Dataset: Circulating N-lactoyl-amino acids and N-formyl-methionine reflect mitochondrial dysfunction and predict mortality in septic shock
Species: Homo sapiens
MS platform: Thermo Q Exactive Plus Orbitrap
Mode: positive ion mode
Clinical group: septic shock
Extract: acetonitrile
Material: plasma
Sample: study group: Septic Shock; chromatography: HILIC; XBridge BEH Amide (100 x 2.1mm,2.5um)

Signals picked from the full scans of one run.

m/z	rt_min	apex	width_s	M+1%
153.041	3.73	1.8e7	7	5
157.061	3.73	9.3e6	5	7
313.085	3.73	8.2e6	5	14
304.212	3.73	6.9e6	7	17
240.102	3.73	2.4e6	7	15
204.087	3.73	2.2e6	5	-
100.053	3.73	2.2e6	5	5
174.113	3.74	7.6e6	3	15
169.061	3.74	6.7e6	11	7
131.065	3.74	5.0e6	8	10
206.085	3.74	2.1e6	5	-
130.061	3.76	1.1e8	7	4
271.093	3.76	1.8e7	8	12
86.060	3.76	7.8e6	5	4
102.066	3.76	2.0e6	7	-
255.227	3.78	3.7e7	7	11
175.071	3.78	2.8e7	8	6
121.029	3.78	3.7e6	6	-
448.197	3.80	2.5e6	7	26
285.083	3.80	2.2e6	6	12
146.027	3.84	1.0e7	6	6
134.060	3.86	1.3e7	6	9
266.139	3.86	3.3e6	6	14
137.046	3.86	1.9e6	5	-
257.226	3.88	5.9e6	5	21
246.170	3.88	5.7e6	7	13
332.074	3.88	2.0e6	6	17
189.074	3.90	4.0e6	11	6
477.225	3.90	3.8e6	5	26
148.097	3.90	1.9e6	5	-
100.076	3.92	4.4e6	4	-
186.113	3.92	2.9e6	12	9
100.076	3.96	3.0e7	6	6
174.113	3.96	2.1e7	6	9
196.095	3.96	6.7e6	6	8
158.027	3.98	5.3e6	5	7
118.123	4.05	4.9e6	6	7
176.038	4.05	3.4e6	6	7
205.097	4.07	3.1e7	6	12
188.071	4.07	2.1e7	6	12
175.072	4.08	8.4e7	7	7
560.307	4.08	2.3e6	5	35
259.050	4.10	1.8e7	5	8
86.096	4.10	2.6e6	8	-
227.079	4.10	2.1e6	7	12
166.086	4.12	1.2e8	7	10
120.081	4.12	5.1e7	7	9
192.105	4.12	2.0e7	6	9
175.078	4.12	1.2e7	6	9
86.060	4.12	1.0e7	3	10
103.054	4.12	3.7e6	7	9
235.173	4.14	4.2e7	6	11
160.097	4.14	2.3e7	6	7
209.092	4.14	7.2e6	7	11
303.095	4.14	5.1e6	6	14
281.113	4.14	4.8e6	6	12
578.338	4.14	4.7e6	5	27
74.071	4.16	2.7e7	6	2
86.060	4.16	2.1e7	5	5
534.312	4.16	8.5e6	5	25
182.079	4.16	6.0e6	5	8
232.154	4.18	1.9e7	8	11
490.286	4.18	1.6e7	5	22
319.172	4.18	3.7e6	6	11
446.260	4.20	2.0e7	5	20
268.090	4.20	3.9e6	6	8
304.162	4.20	3.4e6	6	11
402.233	4.22	1.3e7	5	18
358.207	4.24	7.5e6	6	16
183.074	4.24	2.5e6	5	-
132.102	4.26	1.0e8	6	0
86.097	4.26	2.0e7	6	6
133.105	4.26	6.7e6	6	2
314.181	4.28	9.2e6	5	13
297.154	4.28	2.2e6	5	13
558.163	4.30	3.2e6	8	28
560.307	4.30	2.5e6	6	29
267.059	4.32	2.1e7	7	9
230.139	4.32	9.8e6	7	12
245.077	4.32	9.5e6	6	10
209.056	4.32	2.5e6	6	10
202.119	4.34	4.2e7	7	8
481.132	4.34	1.5e7	5	21
253.128	4.34	1.3e7	5	9
186.113	4.34	1.3e7	5	10
270.155	4.34	1.3e7	5	11
536.181	4.34	1.2e7	8	26
241.070	4.34	1.0e7	6	19
128.071	4.34	7.2e6	7	6
275.110	4.34	5.7e6	5	10
396.072	4.34	3.7e6	5	15
391.117	4.34	3.6e6	5	15
142.086	4.34	3.1e6	7	7
198.058	4.34	2.1e6	5	-
246.109	4.36	7.2e7	9	10
276.181	4.36	1.5e7	6	13
220.118	4.36	4.3e6	6	11
133.061	4.36	3.4e6	6	4
114.055	4.38	1.3e7	9	5
100.076	4.38	5.8e6	4	-
209.102	4.40	1.2e7	5	9
231.084	4.40	8.0e6	5	8
268.090	4.40	4.8e6	6	10
226.129	4.40	2.4e6	5	9
100.076	4.42	2.0e7	5	6
160.097	4.42	7.8e6	5	8
182.079	4.42	3.9e6	5	8
86.096	4.44	1.6e7	6	6
199.064	4.44	4.3e6	6	6
221.045	4.44	3.8e6	6	6
144.066	4.44	2.0e6	5	6
159.149	4.44	1.9e6	11	9
188.128	4.46	3.4e7	6	9
130.086	4.46	2.0e7	6	6
158.081	4.46	5.1e6	5	7
74.071	4.46	2.9e6	9	-
84.081	4.46	2.7e6	6	5
180.063	4.46	1.9e6	5	-
186.113	4.48	5.4e7	6	10
172.097	4.48	3.1e7	6	8
157.072	4.48	1.9e7	6	5
179.054	4.48	4.9e6	5	5
194.079	4.48	3.2e6	6	9
208.094	4.48	2.3e6	6	-
348.104	4.48	2.2e6	7	14
128.071	4.50	9.5e6	7	1
244.079	4.50	5.5e6	9	8
192.123	4.50	2.0e6	7	8
199.058	4.50	1.9e6	5	-
74.071	4.52	1.3e7	5	2
104.107	4.52	6.2e6	4	-
184.058	4.52	3.0e6	5	7
162.076	4.52	2.4e6	5	-
86.060	4.53	8.2e7	6	4
168.063	4.53	4.3e7	5	7
146.081	4.53	4.1e7	6	6
187.058	4.53	4.4e6	5	7
139.050	4.53	3.8e6	7	5
221.158	4.55	3.6e7	6	10
218.139	4.55	2.1e7	6	10
158.118	4.55	4.4e6	6	7
302.196	4.55	2.6e6	9	17
104.107	4.57	3.3e7	6	-
150.058	4.57	1.4e7	6	6
262.038	4.57	5.5e6	9	-
246.095	4.57	4.4e6	5	8
133.032	4.57	3.5e6	5	5
224.113	4.59	3.0e6	7	8
202.107	4.59	2.1e6	5	-
481.132	4.61	6.9e7	6	20
241.070	4.61	6.3e7	7	21
242.068	4.61	5.3e6	7	20
503.114	4.61	3.1e6	9	19
86.096	4.61	2.8e6	6	-
217.166	4.61	2.6e6	6	8
144.102	4.63	6.2e8	4	0
287.197	4.65	2.2e8	6	15
118.086	4.65	1.9e8	9	0
261.181	4.65	5.9e7	6	13
309.178	4.65	1.1e7	6	16
119.090	4.65	1.0e7	9	2
247.202	4.65	8.3e6	6	14
235.165	4.65	5.9e6	6	11
283.163	4.65	4.5e6	6	15
536.181	4.65	3.7e6	12	28
84.081	4.65	1.9e6	8	-
145.105	4.67	6.8e7	9	3
166.084	4.67	1.5e7	7	8
144.096	4.67	5.8e6	9	-
140.068	4.67	3.6e6	8	-
144.110	4.69	2.3e6	7	-
144.107	4.71	4.0e6	9	-
202.155	4.73	1.9e7	8	9
182.081	4.73	1.3e7	4	-
98.096	4.73	6.0e6	6	6
417.161	4.75	4.2e6	5	16
203.150	4.75	3.5e6	7	9
104.107	4.77	3.7e7	6	5
182.081	4.77	3.7e7	5	10
380.095	4.77	1.4e7	6	15
375.140	4.77	8.0e6	6	17
539.187	4.77	5.5e6	5	27
136.076	4.77	4.9e6	6	9
396.069	4.77	3.0e6	6	14
176.139	4.77	2.2e6	9	8
165.055	4.79	5.3e6	6	8
174.113	4.79	3.3e6	9	9
246.109	4.81	9.7e7	6	10
509.177	4.81	1.3e7	6	25
171.076	4.81	7.3e6	5	-
114.066	4.81	4.5e6	8	5
387.151	4.81	3.2e6	7	18
138.055	4.83	4.3e7	6	7
366.058	4.83	8.7e6	9	14
345.129	4.85	6.4e7	6	15
152.071	4.85	4.6e7	5	8
350.085	4.85	4.2e7	8	15
445.182	4.85	3.5e7	6	21
328.103	4.85	2.4e7	6	17
386.156	4.85	1.3e7	5	10
148.097	4.85	5.1e6	5	6
475.192	4.85	4.5e6	6	23
317.207	4.85	2.3e6	5	16
677.180	4.85	2.2e6	7	31
110.060	4.85	2.2e6	7	7
160.097	4.87	1.1e8	6	7
485.163	4.87	3.1e6	7	24
373.160	4.87	2.6e6	5	15
222.079	4.87	2.0e6	5	-
212.103	4.89	1.5e8	5	10
218.150	4.89	4.5e6	6	11
155.082	4.89	3.2e6	6	7
124.087	4.89	2.6e6	5	7
126.022	4.91	9.4e6	6	3
72.081	4.91	9.1e6	8	4
262.165	4.91	4.2e6	5	14
259.086	4.91	3.0e6	8	9
158.067	4.91	1.9e6	11	4
86.096	4.93	3.6e6	6	5
145.134	4.93	3.1e6	5	9
652.338	4.95	7.3e6	5	29
104.071	4.95	6.8e6	6	3
128.071	4.95	2.0e6	6	-
204.123	4.97	8.9e8	7	10
207.142	4.97	4.0e7	7	9
407.239	4.97	2.3e7	5	20
226.105	4.97	8.6e6	6	10
85.028	4.97	7.5e6	7	4
181.053	4.97	3.0e6	6	8
205.121	4.97	2.8e6	7	-
432.270	4.99	3.8e7	5	21
608.312	4.99	3.1e7	5	26
457.302	4.99	2.5e7	3	23
613.268	4.99	3.0e6	5	34
251.136	5.01	4.2e6	6	-
70.065	5.01	2.7e6	3	-
229.155	5.02	5.4e8	7	12
141.066	5.02	3.2e7	5	-
508.150	5.02	1.2e7	7	23
564.286	5.02	7.9e6	6	24
623.213	5.02	4.4e6	5	-
230.152	5.02	4.3e6	7	-
525.176	5.02	3.5e6	5	26
146.081	5.02	2.7e6	8	-
130.086	5.04	2.6e7	6	6
443.166	5.04	2.1e7	5	23
212.103	5.04	1.3e7	6	10
530.132	5.04	1.1e7	7	24
233.113	5.04	6.5e6	5	11
292.150	5.04	4.2e6	3	-
95.060	5.04	4.0e6	6	-
84.081	5.04	2.2e6	7	-
189.087	5.04	1.9e6	5	-
116.071	5.06	6.7e8	5	0
241.155	5.06	7.7e7	6	13
117.074	5.06	3.9e7	5	3
70.065	5.06	1.6e7	5	6
173.092	5.06	1.3e7	6	8
311.049	5.06	7.5e6	5	10
144.102	5.06	6.7e6	9	-
158.092	5.06	4.2e6	6	-
284.149	5.06	2.8e6	6	11
157.025	5.06	2.5e6	5	-
145.097	5.06	2.0e6	6	-
186.113	5.08	1.0e7	8	9
177.087	5.08	6.9e6	6	7
350.085	5.08	5.7e6	7	17
182.081	5.08	3.9e6	9	21
520.260	5.08	2.2e6	5	-
231.055	5.10	5.7e7	6	8
205.068	5.10	2.5e7	6	6
249.065	5.10	1.5e7	6	8
174.124	5.10	4.8e6	7	7
497.121	5.10	4.3e6	6	-
244.079	5.10	3.2e6	12	-
567.278	5.10	3.1e6	5	33
190.059	5.10	2.7e6	6	-
475.138	5.10	2.3e6	5	-
201.098	5.10	1.9e6	6	-
141.066	5.12	6.5e7	6	6
198.087	5.12	1.6e7	6	8
157.061	5.12	1.2e7	7	6
271.047	5.12	5.5e6	6	7
161.129	5.12	3.0e6	13	6
259.086	5.12	2.7e6	7	8
273.058	5.12	2.3e6	5	-
248.149	5.14	2.2e8	5	12
147.048	5.14	1.4e8	6	7
164.074	5.14	1.1e8	6	6
204.134	5.14	9.1e7	6	9
268.154	5.14	6.5e7	5	15
282.120	5.14	1.1e7	5	11
119.016	5.14	5.8e6	6	-
406.234	5.14	5.4e6	6	22
188.128	5.14	4.1e6	8	11
220.118	5.14	2.5e6	6	8
87.044	5.14	2.4e6	6	-
123.055	5.16	2.0e6	5	-
247.093	5.18	4.3e8	6	10
203.053	5.18	6.7e7	12	6
209.073	5.18	3.1e7	12	1
198.097	5.18	8.9e6	9	7
414.054	5.18	5.8e6	5	14
180.087	5.18	4.0e6	10	5
248.090	5.18	3.0e6	6	-
186.107	5.18	2.0e6	7	9
174.113	5.20	2.7e6	5	-
104.071	5.22	1.7e7	6	5
148.097	5.22	9.5e6	6	6
269.074	5.22	4.5e6	6	17
164.092	5.24	1.1e7	5	7
230.096	5.24	1.0e7	6	9
277.089	5.24	5.8e6	6	11
680.370	5.24	4.5e6	6	34
283.140	5.24	2.1e6	5	-
162.113	5.25	4.8e7	5	7
636.344	5.25	2.2e7	5	30
202.082	5.25	1.6e7	5	7
146.093	5.25	1.4e7	5	5
106.086	5.25	7.4e6	6	5
263.074	5.25	6.8e6	5	8
240.062	5.25	5.4e6	5	9
114.066	5.25	3.4e6	18	-
413.141	5.25	3.3e6	5	17
353.084	5.25	2.9e6	5	-
271.093	5.25	2.6e6	5	-
269.124	5.27	6.2e7	5	12
169.036	5.27	1.7e7	3	6
205.119	5.27	3.5e6	7	10
213.098	5.27	2.7e6	5	-
215.139	5.27	2.6e6	18	11
132.077	5.27	2.4e6	6	-
592.318	5.29	7.7e7	5	27
245.161	5.29	2.6e7	5	11
597.273	5.29	3.5e6	5	27
131.118	5.29	2.8e6	8	8
305.134	5.31	8.3e6	6	13
134.081	5.31	3.9e6	6	5
548.292	5.33	1.3e8	5	25
553.247	5.33	1.4e7	5	24
417.198	5.33	7.4e6	5	19
488.162	5.33	4.3e6	5	19
90.055	5.33	3.0e6	6	-
233.063	5.33	2.7e6	3	7
122.081	5.33	2.6e6	20	-
509.221	5.35	7.3e6	3	-
378.139	5.35	2.1e6	5	-
504.266	5.37	1.8e8	5	23
525.195	5.37	1.0e8	3	23
273.108	5.37	3.2e7	5	11
569.221	5.37	2.2e7	5	24
219.027	5.37	2.9e6	5	-
293.063	5.37	2.7e6	3	-
563.150	5.39	2.2e7	5	23
481.168	5.41	2.9e7	5	20
460.239	5.41	2.5e7	6	19
519.124	5.41	1.9e7	6	18
601.106	5.41	1.7e7	5	22
699.083	5.41	4.1e6	3	24
645.133	5.41	2.0e6	6	25
557.080	5.43	4.9e7	5	19
655.057	5.43	1.7e7	5	22
753.034	5.43	5.4e6	3	29
119.925	5.43	2.0e6	5	-
274.852	5.45	2.2e6	17	-
316.920	5.45	1.9e6	13	9
513.054	5.47	2.3e7	6	16
437.142	5.47	1.2e7	5	15
416.213	5.47	1.1e7	5	17
611.031	5.47	1.0e7	6	20
475.098	5.47	7.2e6	5	19
709.008	5.47	3.4e6	6	17
626.825	5.49	1.1e7	9	14
136.940	5.51	3.0e8	14	2
234.917	5.51	1.4e8	13	5
332.894	5.51	1.1e8	12	6
176.875	5.51	7.8e7	17	-
94.930	5.51	3.2e7	6	-
430.871	5.51	2.1e7	12	10
178.873	5.51	1.7e7	17	1
528.848	5.51	1.7e7	9	11
290.884	5.51	1.5e7	14	5
469.027	5.51	1.2e7	5	17
372.829	5.51	9.0e6	14	6
393.116	5.51	8.7e6	5	16
567.004	5.51	8.0e6	5	18
372.186	5.51	7.3e6	5	15
431.072	5.51	5.9e6	5	13
470.806	5.51	4.1e6	14	9
336.890	5.51	3.6e6	12	5
664.981	5.51	3.3e6	5	20
192.907	5.51	3.1e6	14	-
724.802	5.51	2.7e6	8	12
666.760	5.51	2.5e6	12	24
238.913	5.51	2.3e6	13	-
334.874	5.51	2.1e6	14	7
137.944	5.53	6.5e6	10	-
658.862	5.53	3.0e6	6	12
560.885	5.53	3.0e6	6	-
132.066	5.53	1.9e6	6	-
